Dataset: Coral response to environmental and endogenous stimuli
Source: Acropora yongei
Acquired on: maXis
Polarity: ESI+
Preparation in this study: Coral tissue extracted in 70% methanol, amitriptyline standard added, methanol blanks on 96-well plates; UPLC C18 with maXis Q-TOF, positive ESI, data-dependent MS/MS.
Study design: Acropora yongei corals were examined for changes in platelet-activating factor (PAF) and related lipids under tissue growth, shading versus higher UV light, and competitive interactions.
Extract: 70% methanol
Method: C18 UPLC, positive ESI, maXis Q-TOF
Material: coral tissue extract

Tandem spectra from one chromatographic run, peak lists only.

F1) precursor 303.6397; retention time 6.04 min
#1 109.1013;31
#2 135.0836;31
#3 143.0956;34
#4 158.0383;31
#5 180.9605;30
#6 181.0229;50
#7 184.0747;100
#8 212.2386;55
#9 228.9778;31
#10 240.0972;57
#11 241.0924;31
#12 249.9135;29
#13 274.1849;35
#14 282.0906;30

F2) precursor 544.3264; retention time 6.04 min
#1 104.1045;15
#2 146.9840;15
#3 184.0723;100
#4 185.0770;28
#5 219.0123;15
#6 220.9339;14
#7 279.1702;16
#8 320.9258;15
#9 340.8889;15
#10 395.4845;15
#11 404.4843;14
#12 407.2587;17
#13 411.2041;14
#14 483.2393;41

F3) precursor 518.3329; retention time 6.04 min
#1 104.1111;18
#2 127.0757;10
#3 139.0372;10
#4 164.0794;11
#5 176.9617;11
#6 184.0733;100
#7 266.1383;11
#8 347.1751;11
#9 348.2216;11
#10 415.2738;16
#11 417.2920;10
#12 431.2764;54
#13 432.2805;37
#14 515.3801;14

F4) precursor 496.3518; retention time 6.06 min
#1 105.0579;15
#2 187.1431;15
#3 236.1480;100
#4 237.1476;22
#5 264.0291;14
#6 287.1067;16
#7 319.1154;14
#8 344.0786;14
#9 347.1234;15
#10 405.2894;16
#11 407.2650;26
#12 435.3716;16
#13 478.3487;14
#14 496.3592;84

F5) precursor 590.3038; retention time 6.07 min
#1 104.1080;40
#2 120.9681;12
#3 176.9963;12
#4 184.0735;100
#5 190.0785;12
#6 244.0713;15
#7 289.2079;12
#8 319.1209;14
#9 372.1762;18
#10 405.2983;20
#11 407.2590;25
#12 527.3016;24
#13 531.2473;88
#14 532.2548;33

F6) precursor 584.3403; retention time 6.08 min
#1 104.1076;10
#2 127.0467;9
#3 184.0745;7
#4 302.1637;7
#5 425.2612;13
#6 426.2599;9
#7 467.8345;8
#8 481.2554;18
#9 482.2613;11
#10 525.2823;100
#11 526.2863;39
#12 527.3029;11
#13 528.3005;7
#14 562.3815;7

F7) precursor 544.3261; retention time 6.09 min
#1 104.1076;33
#2 135.1185;11
#3 184.0714;100
#4 185.0757;16
#5 187.1434;10
#6 209.1193;11
#7 216.0746;11
#8 221.1029;10
#9 249.1469;10
#10 258.1193;11
#11 376.9913;12
#12 392.8388;11
#13 442.4788;10
#14 542.3333;11

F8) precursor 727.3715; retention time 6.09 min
#1 104.1096;93
#2 121.0668;100
#3 145.0954;71
#4 281.1160;71
#5 288.9221;87
#6 302.1568;71
#7 309.1361;97
#8 355.2278;74
#9 367.1833;67
#10 412.1053;69
#11 432.2385;100
#12 499.2959;76
#13 547.1965;67
#14 561.1197;73

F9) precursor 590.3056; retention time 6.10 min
#1 104.1064;70
#2 121.0997;21
#3 146.9796;46
#4 164.9937;21
#5 184.0713;49
#6 196.1240;19
#7 307.1834;18
#8 377.2389;21
#9 385.2731;20
#10 387.2827;25
#11 410.1364;18
#12 531.2512;100
#13 532.2441;31
#14 533.2534;35

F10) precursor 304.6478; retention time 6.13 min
#1 104.1063;23
#2 107.9684;17
#3 112.9914;38
#4 125.0006;43
#5 136.9344;18
#6 166.0612;23
#7 181.0265;49
#8 184.0745;100
#9 185.0784;19
#10 212.2344;26
#11 240.1007;52
#12 241.1042;23
#13 251.0922;21
#14 266.1111;21

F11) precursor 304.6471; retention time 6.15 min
#1 131.0003;40
#2 136.9290;34
#3 141.0677;34
#4 149.0389;40
#5 158.0299;37
#6 166.0639;37
#7 181.0248;56
#8 184.0732;49
#9 233.0910;91
#10 240.1000;100
#11 251.0911;37
#12 252.1117;34
#13 266.1097;63
#14 289.1561;53

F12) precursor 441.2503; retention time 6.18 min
#1 119.0890;81
#2 129.0534;75
#3 145.0956;73
#4 169.0471;71
#5 173.0766;93
#6 183.1764;96
#7 188.1222;100
#8 189.1527;69
#9 219.1691;71
#10 228.0639;73
#11 234.9068;73
#12 247.0282;86
#13 263.1638;88
#14 438.1926;92

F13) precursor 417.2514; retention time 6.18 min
#1 128.0403;8
#2 133.0667;29
#3 135.0770;8
#4 135.1012;8
#5 149.0220;9
#6 150.1275;100
#7 151.1344;19
#8 182.0818;8
#9 184.0933;9
#10 213.0402;8
#11 221.1239;11
#12 289.1533;12
#13 316.9532;8
#14 417.2560;14

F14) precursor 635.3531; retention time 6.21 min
#1 104.1077;12
#2 159.0462;12
#3 183.1522;10
#4 249.1630;11
#5 266.0548;11
#6 299.1241;13
#7 333.2373;18
#8 367.2181;11
#9 369.2045;100
#10 370.2039;36
#11 371.2161;17
#12 401.1982;11
#13 417.2586;17
#14 484.1777;11

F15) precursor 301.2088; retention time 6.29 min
#1 91.0534;53
#2 95.0837;44
#3 105.0698;52
#4 106.0725;35
#5 115.0573;44
#6 117.0700;91
#7 119.0853;100
#8 121.1026;35
#9 129.0696;42
#10 131.0861;73
#11 145.0990;88
#12 147.1179;42
#13 159.1151;40
#14 185.1310;46

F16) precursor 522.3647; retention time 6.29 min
#1 144.1043;4
#2 184.0729;55
#3 185.0747;4
#4 236.1487;100
#5 237.1511;11
#6 238.1553;4
#7 384.3020;4
#8 418.2903;3
#9 433.2912;27
#10 434.3004;7
#11 435.3099;5
#12 504.3673;18
#13 505.3765;5
#14 506.3801;5

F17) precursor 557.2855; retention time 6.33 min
#1 109.0994;8
#2 111.0514;11
#3 123.1140;9
#4 137.1282;12
#5 210.9712;9
#6 239.2377;65
#7 240.2343;12
#8 241.2428;8
#9 257.2477;18
#10 289.1526;14
#11 293.1479;9
#12 311.0850;8
#13 313.2731;100
#14 314.2757;35

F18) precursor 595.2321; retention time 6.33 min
#1 107.0873;46
#2 124.9915;46
#3 228.9454;72
#4 264.9694;80
#5 275.1885;41
#6 282.9826;100
#7 300.9924;85
#8 357.0211;92
#9 358.0205;45
#10 370.2352;52
#11 375.0275;94
#12 415.3806;41
#13 455.2907;45
#14 547.2297;41

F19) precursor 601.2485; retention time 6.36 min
#1 104.1097;74
#2 189.1280;79
#3 195.8928;89
#4 240.9942;88
#5 242.9942;78
#6 269.8040;91
#7 277.1132;80
#8 289.2086;83
#9 337.2071;80
#10 390.2519;76
#11 467.7488;87
#12 482.2584;85
#13 497.7367;78
#14 516.2020;100

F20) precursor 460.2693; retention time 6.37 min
#1 120.9658;14
#2 145.9979;11
#3 176.9928;61
#4 177.9940;5
#5 195.0019;7
#6 234.9187;4
#7 266.2827;7
#8 284.2832;4
#9 337.2671;10
#10 368.2213;5
#11 399.2262;7
#12 417.2375;100
#13 418.2413;20
#14 419.2365;5

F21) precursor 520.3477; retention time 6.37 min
#1 104.1068;61
#2 179.9690;18
#3 184.0716;61
#4 236.1481;27
#5 415.1822;18
#6 418.3008;16
#7 433.1967;21
#8 433.2915;100
#9 434.2932;30
#10 451.2153;27
#11 476.2371;40
#12 477.2422;15
#13 504.3482;21
#14 504.3590;15

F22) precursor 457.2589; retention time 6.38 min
#1 146.0013;5
#2 176.9924;11
#3 195.0016;6
#4 218.0713;3
#5 266.2849;3
#6 284.2930;5
#7 360.1396;3
#8 364.9557;3
#9 368.2327;3
#10 395.2565;3
#11 399.2277;9
#12 417.2368;100
#13 418.2378;3
#14 455.2190;4

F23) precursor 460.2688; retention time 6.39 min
#1 120.9652;20
#2 151.1085;5
#3 158.9799;6
#4 176.9918;82
#5 177.9872;5
#6 194.9992;13
#7 266.2827;6
#8 337.2691;11
#9 399.2300;9
#10 401.2330;5
#11 417.2365;100
#12 418.2390;18
#13 434.8858;5
#14 451.2122;6

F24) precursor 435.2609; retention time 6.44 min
#1 154.0807;18
#2 155.0092;19
#3 169.0457;41
#4 170.0514;17
#5 255.1169;24
#6 266.2812;49
#7 275.8651;17
#8 284.2965;33
#9 307.1515;100
#10 308.1537;43
#11 334.2055;18
#12 344.2744;17
#13 364.2847;19
#14 394.2931;22

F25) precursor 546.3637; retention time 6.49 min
#1 129.0711;5
#2 175.1530;8
#3 184.0706;16
#4 216.0830;5
#5 361.2350;5
#6 392.8844;6
#7 443.3139;27
#8 444.3055;11
#9 459.3091;100
#10 460.3085;26
#11 461.2453;5
#12 461.3135;8
#13 461.3810;6
#14 487.3064;8

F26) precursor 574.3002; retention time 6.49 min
#1 104.1078;21
#2 121.0987;19
#3 147.1158;21
#4 155.0093;24
#5 173.0243;25
#6 184.0717;59
#7 185.0763;31
#8 217.1931;28
#9 242.0452;16
#10 315.2640;18
#11 389.3018;100
#12 390.3080;20
#13 402.3071;16
#14 572.3632;17

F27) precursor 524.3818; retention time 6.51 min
#1 144.0988;5
#2 158.9651;3
#3 235.1254;4
#4 236.1483;100
#5 237.1514;19
#6 238.1480;4
#7 262.9302;3
#8 310.1261;3
#9 337.1910;3
#10 391.1865;3
#11 453.9563;3
#12 462.3898;4
#13 506.3823;21
#14 507.3865;15

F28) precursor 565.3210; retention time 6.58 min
#1 123.1162;71
#2 140.0649;96
#3 158.9682;67
#4 166.1613;72
#5 195.0329;95
#6 226.9520;74
#7 294.9152;76
#8 310.9547;72
#9 392.2433;68
#10 397.8324;100
#11 409.2258;78
#12 505.2904;87
#13 511.0417;72
#14 563.3774;70

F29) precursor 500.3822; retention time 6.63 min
#1 121.1038;7
#2 144.0995;9
#3 162.1072;7
#4 236.1484;100
#5 237.1507;16
#6 265.2625;8
#7 328.6873;8
#8 365.2012;12
#9 366.2091;14
#10 367.2056;8
#11 482.3892;21
#12 483.3744;9
#13 483.4496;8
#14 498.3658;8

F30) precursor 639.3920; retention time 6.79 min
#1 104.1116;11
#2 184.0732;100
#3 186.0831;10
#4 222.0983;10
#5 226.9539;11
#6 234.0715;11
#7 257.0365;14
#8 265.1041;10
#9 279.9093;10
#10 322.9044;10
#11 323.6917;10
#12 373.2300;40
#13 441.0837;10
#14 636.1818;11
